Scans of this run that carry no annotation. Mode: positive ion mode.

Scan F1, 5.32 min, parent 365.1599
157.1014,244
173.0962,219
199.1118,245
213.1271,211
215.1066,207
227.1064,260
241.0966,205
241.1225,319
245.1166,204
255.1385,269
259.1317,262
273.1144,263
273.1490,271
283.1337,273
287.1294,281
301.1436,470
315.1284,208
319.1551,361
329.1384,337
333.1425,300
347.1508,555
365.1616,1000

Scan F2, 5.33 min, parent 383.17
105.0700,554
109.0648,592
185.0965,534
189.0910,542
203.1067,520
213.1275,539
215.1073,518
217.0861,571
227.1073,617
231.1017,660
245.1166,767
259.0959,575
259.1329,698
287.1274,842
301.1432,793
305.1017,662
305.1385,689
319.1188,535
319.1545,1000
347.1496,942
365.1224,617
365.1622,872

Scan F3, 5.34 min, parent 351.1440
157.1016,259
164.0709,270
171.1171,215
173.0964,284
199.1121,288
213.1275,256
217.1225,275
227.1072,307
231.1012,216
241.1228,305
245.1165,364
259.1320,326
269.1172,238
273.1131,268
287.1284,461
291.1248,259
305.1384,513
315.1225,269
319.1254,245
333.1339,561
333.1710,217
351.1446,1000

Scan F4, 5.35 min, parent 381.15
105.0700,295
119.0857,254
173.0964,271
215.1068,361
229.1221,371
239.1077,259
243.1016,290
257.1171,427
271.1328,471
275.1278,380
285.1120,349
289.1434,291
299.1278,396
303.1227,454
317.1384,654
317.1753,259
321.1346,316
335.1492,459
345.1338,447
349.1339,305
363.1454,690
381.1546,1000

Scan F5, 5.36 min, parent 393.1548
171.1167,141
199.1122,152
223.1126,150
227.1069,158
241.1221,219
255.1378,176
269.1176,204
283.1335,170
287.1280,244
297.1121,166
301.1433,221
311.1272,194
315.1242,236
329.1390,319
329.1755,147
333.1339,171
347.1499,326
357.1339,214
357.1717,150
361.1358,191
375.1435,453
393.1549,1000

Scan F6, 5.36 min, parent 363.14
171.1167,158
199.1114,136
211.1127,163
225.1280,145
229.1217,178
239.1072,167
243.1370,180
257.0916,383
257.1177,268
257.1524,143
271.1338,211
285.1146,139
299.1279,279
299.1643,244
303.1264,166
317.1388,295
327.1224,170
327.1609,186
331.1268,329
345.1343,321
345.1733,313
363.1440,1000

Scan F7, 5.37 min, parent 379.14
199.1118,179
227.1071,183
241.1219,231
255.1021,182
255.1379,239
269.1189,177
269.1523,192
273.1113,172
287.1285,229
297.1484,170
301.1087,165
301.1440,173
315.1232,205
315.1594,333
319.1215,173
333.1338,241
333.1711,195
343.1554,238
347.1176,217
361.1298,273
361.1669,292
379.1386,1000

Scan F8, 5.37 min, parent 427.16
83.0494,583
109.0651,591
173.0966,615
201.0908,649
215.1067,764
229.1226,580
243.1023,872
257.1172,789
271.0967,642
285.1121,804
299.1278,624
303.1224,917
313.1064,592
317.1388,662
331.1175,839
345.1340,837
349.1285,853
363.1454,1000
377.1217,712
391.1340,705
395.1284,652
409.1426,974

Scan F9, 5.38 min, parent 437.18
211.1128,272
225.1280,276
227.1074,282
241.1225,281
267.1386,299
285.1128,271
295.1327,301
299.1278,380
313.1062,283
313.1427,370
327.1563,283
341.1389,451
345.1339,290
355.1545,374
359.1505,403
373.1234,350
373.1693,559
401.1605,458
405.1620,367
419.1308,270
419.1761,564
437.1856,1000

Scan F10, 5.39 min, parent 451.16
109.0647,119
229.1225,116
239.1078,116
281.1163,131
295.1312,129
299.1258,128
313.1422,117
327.1214,157
355.1151,146
369.1339,107
369.1699,127
373.1260,152
387.1401,184
387.1810,114
405.1494,118
415.1270,137
415.1848,143
419.1310,149
433.1421,274
433.1929,118
447.3470,167
451.1559,1000

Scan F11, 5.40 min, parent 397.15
187.1118,563
189.0908,564
227.1072,607
231.1017,781
241.1232,653
245.1169,738
255.1022,605
259.0961,563
273.1122,838
287.1279,600
291.1230,584
301.1070,635
301.1438,558
315.1215,622
315.1585,650
319.1186,901
333.1346,881
351.1444,667
361.1243,623
361.1687,697
365.1239,559
379.1357,1000

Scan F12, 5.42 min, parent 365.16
157.1012,207
171.1173,203
173.0971,207
187.1119,195
199.1118,237
213.1274,217
227.1068,251
241.1223,303
245.1173,187
255.1379,281
259.1318,313
273.1487,269
283.1328,265
287.1277,377
301.1133,240
301.1439,431
305.1398,224
319.1544,438
329.1384,355
333.1412,278
347.1499,667
365.1609,1000

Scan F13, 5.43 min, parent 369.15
161.0963,418
163.0758,400
173.0962,447
185.0960,414
189.0913,495
203.1071,569
213.0918,427
217.0869,420
217.1226,496
227.1076,409
231.1019,596
245.1172,762
259.1332,520
263.1269,402
273.1119,722
287.1278,645
291.1227,757
305.1385,991
323.1494,506
333.1335,739
351.1448,1000
369.1535,711

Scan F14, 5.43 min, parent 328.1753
194.1179,84
205.1223,38
222.1126,570
233.1175,39
236.0931,51
236.1274,58
246.1126,49
247.1325,64
250.1108,56
264.1227,181
265.1418,53
268.1216,48
268.1544,230
275.1280,51
278.1395,57
293.1382,136
296.1154,85
296.1488,1000
310.1320,44
311.1118,42
311.1480,100
328.1784,190

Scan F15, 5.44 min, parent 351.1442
157.1013,203
171.1170,221
199.1117,293
203.1069,204
213.0920,211
213.1279,197
217.1220,203
227.1077,257
241.1222,224
245.1170,311
259.1323,287
273.1125,276
287.1278,413
287.1639,225
291.1240,200
305.1383,390
315.1222,250
315.1582,204
319.1224,223
333.1337,476
333.1710,240
351.1455,1000

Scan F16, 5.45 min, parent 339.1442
145.1012,326
159.0805,337
173.0962,586
187.1119,367
191.1065,325
201.0908,442
205.0863,331
205.1227,411
215.1073,570
219.1018,745
229.1216,305
233.1168,536
243.1015,328
247.1319,332
261.1123,488
275.1282,520
279.1227,328
293.1381,421
303.1223,411
307.1206,311
321.1340,565
339.1435,1000

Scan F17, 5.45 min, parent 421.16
178.0505,62
211.1125,49
251.0813,80
257.0910,59
269.0916,112
269.1184,56
297.1146,49
297.1488,58
311.0993,129
315.1223,62
315.1592,51
325.1164,348
327.1334,88
339.1598,69
343.1285,1000
357.1331,101
357.1720,58
371.1160,70
375.1407,73
385.1341,231
389.1211,75
403.1441,457

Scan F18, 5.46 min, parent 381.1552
173.0963,260
187.1121,317
201.0911,293
215.1071,386
229.1225,353
243.1016,282
243.1381,287
257.1169,479
271.1329,366
275.1281,275
285.1121,334
289.1436,296
299.1275,366
303.1231,442
317.1387,492
321.1348,287
335.1501,424
345.1337,404
349.1310,543
363.1453,589
363.1822,270
381.1552,1000

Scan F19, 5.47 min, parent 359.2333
85.0399,91
91.0542,57
93.0700,64
105.0698,82
107.0856,159
121.1014,65
122.0965,142
133.1013,182
135.0806,180
146.0964,82
149.0964,234
160.1123,73
161.0963,187
164.1072,175
176.1072,119
178.1229,71
188.1069,54
196.1334,109
205.1339,676
251.1416,56
313.1439,63
359.2343,1000

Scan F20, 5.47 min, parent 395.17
109.0648,312
157.1013,323
211.1121,366
215.1072,346
229.1223,355
243.1006,333
243.1383,361
257.1170,429
271.1328,419
285.1125,382
285.1485,436
299.1277,520
303.1230,329
303.1591,337
313.1431,472
317.1392,513
331.1544,693
349.1653,405
359.1494,547
363.1501,402
377.1617,826
395.1714,1000

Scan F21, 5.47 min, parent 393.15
187.1117,116
199.1123,122
227.1073,142
241.1228,173
255.1015,152
255.1382,149
269.1176,199
283.1329,180
287.1279,165
297.1120,145
301.1436,162
311.1277,163
315.1230,196
329.1384,291
329.1755,159
347.1503,244
357.1319,157
357.1731,149
361.1303,144
375.1446,318
375.1838,149
393.1538,1000

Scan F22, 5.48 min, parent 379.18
157.1014,357
171.1169,332
227.1065,499
241.1222,421
255.1013,350
255.1376,398
269.1174,328
273.1124,389
273.1486,331
283.1322,336
287.1282,436
297.1482,457
301.1068,384
301.1433,397
315.1223,576
315.1588,726
333.1334,495
333.1708,377
343.1548,601
361.1284,646
361.1658,774
379.1772,1000

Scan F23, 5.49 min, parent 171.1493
83.0857,117
89.0710,715
171.1493,1000

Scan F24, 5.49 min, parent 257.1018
91.0543,56
93.0700,175
119.0493,68
121.0649,607
123.0442,78
137.0598,242
147.0441,242
149.0599,207
151.0754,89
155.0705,56
165.0548,537
175.0392,146
179.0704,251
179.1064,70
181.0862,64
183.0655,57
193.0497,1000
197.0808,83
207.0654,301
211.0602,198
225.0760,605
243.0864,226

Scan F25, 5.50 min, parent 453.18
95.0493,269
123.0806,261
227.1070,310
255.1019,298
269.1175,316
283.1321,277
297.1118,347
311.1272,422
315.1228,304
325.1436,293
329.1391,408
343.1206,298
343.1566,268
357.1312,379
371.1500,394
375.1446,444
389.1610,461
417.1497,290
421.1553,322
435.1661,384
447.3467,329
453.1792,1000

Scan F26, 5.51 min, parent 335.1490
157.1012,232
159.1169,173
171.1173,191
173.0962,198
175.0752,245
187.1118,236
201.0903,212
211.1128,227
215.1069,247
225.1274,178
229.1221,266
235.0959,312
243.1378,296
257.1157,213
271.1334,385
275.1293,190
289.1441,373
299.1281,270
303.1321,305
317.1393,489
317.1757,229
335.1504,1000

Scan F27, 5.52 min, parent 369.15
119.0856,508
157.1014,510
173.0961,571
189.0909,555
203.1066,656
217.1219,647
227.1069,653
231.1018,694
245.1170,1000
259.0970,546
259.1327,814
263.1275,534
273.1119,880
287.1275,775
291.1227,846
305.1378,995
319.1175,508
323.1494,567
333.1328,806
337.1289,527
351.1450,920
369.1537,960

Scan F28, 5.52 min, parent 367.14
171.1167,278
173.0964,290
201.0911,364
215.1071,444
229.1222,394
243.1016,443
243.1381,353
257.1169,319
257.1534,292
261.1113,390
275.1282,336
285.1484,370
289.1070,385
289.1434,335
303.1227,486
303.1587,454
321.1334,343
331.1177,301
331.1540,532
349.1284,549
349.1658,590
367.1362,1000

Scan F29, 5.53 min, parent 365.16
157.1015,235
171.1169,262
199.1118,257
213.1272,250
227.1071,291
241.1223,386
245.1167,214
255.1376,303
259.1330,319
269.1169,235
273.1479,290
283.1330,251
287.1276,324
301.1434,564
305.1394,269
319.1540,392
329.1377,399
333.1397,227
347.1121,238
347.1499,615
347.2313,534
365.1610,1000

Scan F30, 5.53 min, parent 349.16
157.1013,385
171.1174,353
183.1167,396
199.1115,384
201.0906,403
211.1120,403
215.1073,419
225.1284,382
229.1219,440
243.1009,467
243.1377,541
257.1168,393
257.1534,418
271.0984,404
271.1334,483
285.1486,718
303.1228,539
303.1593,708
313.1434,460
317.1102,340
331.1184,607
331.1551,1000

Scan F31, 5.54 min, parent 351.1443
171.1171,199
185.0963,203
187.1119,180
199.1117,266
203.1069,175
213.1274,187
217.1224,231
227.1069,253
241.1225,244
245.1168,252
259.1323,207
273.1137,270
287.1279,390
287.1638,193
291.1237,186
305.1387,333
315.1226,214
315.1586,198
319.1249,245
333.1342,425
333.1709,231
351.1441,1000

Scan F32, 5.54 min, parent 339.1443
119.0857,247
145.1014,255
159.1171,235
173.0965,316
187.1118,322
191.1066,238
201.0911,283
205.1221,277
215.1067,450
219.1016,275
229.1222,260
233.1169,339
243.1017,324
247.1325,246
261.1122,411
275.1281,469
279.1239,241
293.1386,318
303.1225,307
307.1187,217
321.1335,578
339.1433,1000

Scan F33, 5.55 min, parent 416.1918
81.0701,112
109.0647,86
111.0441,161
121.0651,71
127.0754,91
137.0598,256
149.0600,108
153.0550,81
155.0704,578
167.0705,247
195.0654,325
213.0756,254
227.0907,232
245.1018,1000
321.1336,85
323.1120,109
335.1491,90
353.1601,89
363.1438,106
367.1400,74
381.1554,149
399.1665,91

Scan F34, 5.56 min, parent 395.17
96.0808,239
201.0911,205
211.1117,196
215.1072,230
225.1281,237
227.1068,215
229.1223,245
243.1381,213
257.1175,286
271.1329,371
285.1484,244
289.1427,215
299.1276,265
313.1429,308
317.1017,195
317.1387,340
331.1548,378
349.1627,551
359.1495,367
363.1504,258
377.1606,441
395.1688,1000

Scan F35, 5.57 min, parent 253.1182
121.0759,9
133.0759,36
134.0838,17
145.0760,12
147.0553,31
161.0710,345
162.0786,6
189.0659,67
193.0974,123
194.1050,98
221.0923,190
253.1182,1000

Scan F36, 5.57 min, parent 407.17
157.1014,155
185.0963,158
223.1129,147
227.1074,189
241.1222,166
255.1015,169
255.1379,191
269.1173,194
269.1525,150
283.1328,283
297.1485,187
301.1432,187
311.1274,199
325.1435,207
329.1392,228
343.1550,320
347.1530,150
361.1665,236
371.1497,297
375.1517,213
389.1599,432
407.1711,1000

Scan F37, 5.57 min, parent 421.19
227.1079,301
269.1177,314
297.1115,369
297.1480,335
311.1278,328
311.1640,281
315.1288,323
315.1551,334
325.1440,314
329.1390,320
339.1599,315
343.1185,380
357.1324,379
357.1719,526
375.1420,340
375.1840,383
385.1225,284
385.1674,334
389.1219,294
403.1395,479
403.1844,556
421.1888,1000

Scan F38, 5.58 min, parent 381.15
157.1012,234
166.0865,259
173.0961,250
187.1120,249
215.1067,323
229.1225,312
243.1013,274
243.1376,234
257.1169,406
271.1330,313
275.1285,257
285.1121,327
289.1439,243
299.1276,293
303.1230,380
317.1387,456
335.1491,424
345.1334,323
345.1711,257
349.1362,517
363.1447,536
381.1544,1000

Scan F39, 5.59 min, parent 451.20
109.0650,729
253.1223,696
285.1120,581
295.1329,751
299.1281,675
309.1485,704
313.1433,864
327.1273,925
327.1597,893
341.1393,679
355.1175,611
355.1552,920
369.1734,725
373.1247,703
387.1396,693
387.1891,739
415.1376,738
415.1847,771
419.1298,1000
433.1489,936
433.1996,788
447.3475,790

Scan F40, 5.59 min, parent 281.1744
107.0857,36
119.0858,44
133.1014,49
147.0806,42
147.1170,42
151.0755,45
161.0964,56
165.0913,42
175.0756,46
175.1117,62
179.0703,51
189.0909,46
203.1067,54
217.1226,53
221.1150,50
235.1331,63
235.1691,67
245.1172,39
263.1282,86
263.1639,370
264.2324,105
281.1743,1000

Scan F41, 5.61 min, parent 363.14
171.1171,132
197.0967,148
211.1120,166
215.1068,135
225.1279,145
229.1220,148
239.1076,151
243.1004,128
243.1374,133
253.1228,144
257.1166,211
271.1329,164
285.1179,145
285.1431,147
299.1274,224
299.1638,212
317.1384,274
317.1754,158
327.1594,203
345.1335,337
345.1713,256
363.1436,1000

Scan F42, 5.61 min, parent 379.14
199.1118,186
207.1578,173
227.1070,195
241.1225,225
255.1015,180
255.1382,248
273.1121,169
273.1473,169
283.1330,193
287.1291,228
287.1642,178
297.1483,190
301.1075,172
301.1438,209
315.1231,183
315.1591,358
333.1334,194
333.1701,224
343.1545,269
361.1287,249
361.1663,373
379.1376,1000

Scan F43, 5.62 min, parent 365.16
157.1012,197
171.1169,212
173.0959,218
199.1120,238
213.0915,197
213.1276,240
227.1070,267
241.1228,351
245.1168,227
255.1382,277
259.1332,220
269.1177,211
273.1485,254
283.1331,320
287.1282,381
301.1436,617
305.1396,258
319.1548,444
329.1381,379
329.1757,219
347.1504,653
365.1608,1000

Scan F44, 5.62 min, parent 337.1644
159.1170,332
171.1169,356
173.0963,360
187.1119,319
199.1126,310
203.1067,335
213.1271,327
217.1219,356
231.1015,411
231.1375,381
245.1163,396
245.1529,363
259.0969,336
259.1332,426
273.1130,371
273.1487,590
291.1233,431
291.1591,396
301.1430,491
319.1179,386
319.1544,808
337.1652,1000

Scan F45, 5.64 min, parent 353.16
145.1015,275
157.1012,308
173.0960,297
187.1118,410
201.0910,281
203.1070,273
215.1068,458
229.1223,531
233.1173,336
243.1376,463
247.0957,283
247.1331,371
257.1173,357
261.1114,293
271.1332,412
275.1283,501
289.1434,681
293.1390,313
307.1541,351
317.1385,840
335.1495,743
353.1594,1000

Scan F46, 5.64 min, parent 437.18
93.0546,584
173.0966,512
215.1074,475
227.1078,531
241.1236,506
253.1230,506
255.1378,555
271.1003,523
271.1332,541
295.1328,628
299.1284,484
313.1431,847
327.1224,488
327.1598,658
341.1391,880
355.1551,754
359.1503,915
373.1678,853
391.1794,481
401.1574,920
405.1665,543
419.1741,1000

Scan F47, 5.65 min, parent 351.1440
157.1015,236
173.0964,209
185.1326,198
199.1118,279
203.1065,239
217.1226,215
227.1072,301
231.1012,248
241.1228,244
245.1169,303
259.1325,308
273.1126,282
287.1278,412
287.1637,236
291.1247,229
305.1383,461
315.1220,233
315.1587,253
319.1224,209
333.1338,431
333.1695,304
351.1438,1000

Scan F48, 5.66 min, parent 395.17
119.0856,328
173.0961,309
215.1068,316
229.1220,354
243.1013,394
243.1380,387
253.1229,317
257.1174,352
271.1330,562
285.1484,465
289.1436,391
299.1277,516
303.1229,330
313.1432,550
317.1389,523
331.1542,704
335.1503,313
345.1344,349
349.1662,459
359.1497,664
377.1605,865
395.1703,1000

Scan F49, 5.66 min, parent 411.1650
173.0958,418
215.1075,396
227.1070,542
231.1017,493
241.1227,449
245.1176,418
255.1016,478
259.1333,402
269.1169,418
273.1120,414
287.1275,631
301.1434,451
315.1224,663
329.1389,447
333.1333,510
347.1501,465
361.1275,431
365.1611,428
375.1404,511
379.1391,353
393.1529,637
411.1644,1000

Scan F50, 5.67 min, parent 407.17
171.1172,159
213.1273,160
227.1068,199
237.1279,167
241.1229,242
255.1380,200
269.1172,257
283.1325,317
297.1119,156
297.1479,254
301.1438,257
311.1277,231
315.1585,198
325.1433,249
329.1386,329
343.1543,385
347.1529,174
361.1650,272
371.1494,284
375.1477,195
389.1601,554
407.1703,1000

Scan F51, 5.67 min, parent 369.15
133.1013,438
157.1011,423
173.0964,433
175.1117,452
203.1069,676
213.0911,421
217.1223,567
227.1075,425
231.1015,631
231.1374,409
245.1173,708
259.1329,453
273.1123,716
287.1277,572
291.1227,690
305.1384,770
319.1179,461
323.1497,500
333.1326,600
337.1292,491
351.1444,846
369.1471,1000

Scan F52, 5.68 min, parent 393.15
157.1014,140
225.1278,126
227.1072,150
241.1227,182
269.1174,205
273.1125,130
283.1332,180
287.1279,172
301.1439,160
311.1272,140
315.1227,189
315.1592,125
329.1388,276
329.1756,142
333.1346,147
347.1499,230
357.1335,169
357.1714,168
361.1342,165
375.1449,335
375.1829,164
393.1539,1000

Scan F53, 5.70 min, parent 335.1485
145.1013,163
157.1012,189
159.1170,158
173.0962,178
187.1119,187
189.0909,163
211.1126,155
215.1064,188
225.1279,162
229.1216,286
243.1374,254
257.1201,216
271.1332,321
271.1692,167
275.1290,170
289.1436,504
299.1278,203
303.1302,191
317.0999,165
317.1398,452
317.1756,258
335.1500,1000

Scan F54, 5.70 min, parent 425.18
185.0960,600
199.1119,596
215.1077,539
227.1074,656
229.1225,553
241.1232,760
255.1384,699
269.1175,662
283.1329,612
287.1277,752
301.1068,651
301.1435,742
311.1277,530
315.1542,544
329.1388,1000
333.1344,548
343.1549,812
347.1500,931
361.1659,693
375.1465,721
389.1594,748
407.1760,920

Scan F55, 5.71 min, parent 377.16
171.1167,133
183.1166,137
211.1120,170
215.1060,123
225.1282,150
229.1222,142
239.1429,119
243.1382,148
253.1225,172
257.1159,123
267.1378,136
271.1335,165
285.1485,199
295.1328,154
299.1276,217
313.1429,312
317.1407,177
331.1542,281
341.1383,169
359.1498,368
359.1881,125
377.1599,1000

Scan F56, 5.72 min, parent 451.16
187.1116,625
253.1229,840
267.1011,616
281.1173,616
295.1332,682
299.1277,641
309.1482,612
313.1429,639
327.1234,976
327.1587,650
341.1387,663
355.1556,711
359.1510,644
369.1722,671
373.1218,649
373.1727,677
387.1396,743
387.1868,708
415.1812,803
433.1378,839
433.2003,979
447.3485,1000

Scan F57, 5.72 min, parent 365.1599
145.1014,178
152.0707,187
157.1015,184
171.1172,259
173.0965,182
199.1118,250
213.1274,231
227.1073,260
241.1222,288
245.1168,189
255.1381,277
259.1322,324
273.1486,218
283.1328,228
287.1277,339
301.1435,413
305.1400,187
319.1545,388
329.1387,350
333.1378,201
347.1497,583
365.1597,1000

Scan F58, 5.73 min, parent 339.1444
145.1014,277
159.1169,300
173.0963,396
187.1118,307
191.1070,285
201.0914,330
205.1223,275
215.1071,427
219.1020,315
229.1224,277
233.1173,410
243.1020,330
261.1125,493
275.1282,404
279.1227,316
293.1387,440
303.1227,278
303.1588,307
307.1182,298
321.1334,601
321.1703,366
339.1434,1000

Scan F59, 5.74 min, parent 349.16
157.1014,421
183.1169,419
197.1327,432
201.0903,432
211.1124,462
215.1060,391
225.1276,392
229.1217,564
243.1379,636
257.1169,442
257.1541,512
271.1335,560
285.1484,899
289.1125,384
303.1226,565
303.1589,707
313.0800,836
313.1425,464
317.1109,436
317.1433,414
331.1183,578
331.1546,1000

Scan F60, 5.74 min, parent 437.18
199.1120,454
211.1130,479
215.1076,461
241.1228,457
253.1220,586
271.1328,534
281.1168,586
285.1122,498
295.1319,565
299.1275,588
313.1429,635
327.1586,457
331.1512,464
341.1388,710
345.1349,510
355.1546,511
359.1512,723
373.1675,873
391.1831,467
401.1590,837
405.1620,603
419.1729,1000

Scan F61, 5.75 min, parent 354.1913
80.0497,287
88.0394,327
95.0856,270
119.0856,92
140.0708,214
157.1013,93
166.0863,157
175.1122,140
202.1225,187
203.1068,159
205.1223,82
230.1174,77
234.1488,177
262.1441,241
280.1186,82
294.1693,744
319.1543,114
322.1288,108
322.1650,86
336.1473,111
337.1649,104
354.1916,1000

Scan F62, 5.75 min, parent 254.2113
84.0446,15
86.0602,32
98.0601,41
101.0598,1000
116.0708,43
118.0863,899
130.0864,100
152.1069,14
180.0653,16
184.1333,126
186.1490,564
194.0807,16
254.2117,912

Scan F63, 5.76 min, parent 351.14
145.1015,192
157.1012,203
185.0963,201
199.1118,196
203.1069,214
213.0917,198
227.1073,259
231.1017,220
241.1220,209
245.1170,328
259.1326,307
273.1126,289
287.1278,358
287.1637,269
291.1232,205
305.1382,357
315.1219,211
315.1586,230
319.1204,207
333.1335,407
333.1699,423
351.1436,1000

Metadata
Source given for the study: environmental samples
Instrument: Q Exactive
Preparation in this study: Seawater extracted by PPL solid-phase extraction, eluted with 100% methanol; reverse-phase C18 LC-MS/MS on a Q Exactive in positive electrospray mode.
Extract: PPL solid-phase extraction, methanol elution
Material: seawater dissolved organic matter
Latitude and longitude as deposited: 34.85 N, 121.44 W
Method: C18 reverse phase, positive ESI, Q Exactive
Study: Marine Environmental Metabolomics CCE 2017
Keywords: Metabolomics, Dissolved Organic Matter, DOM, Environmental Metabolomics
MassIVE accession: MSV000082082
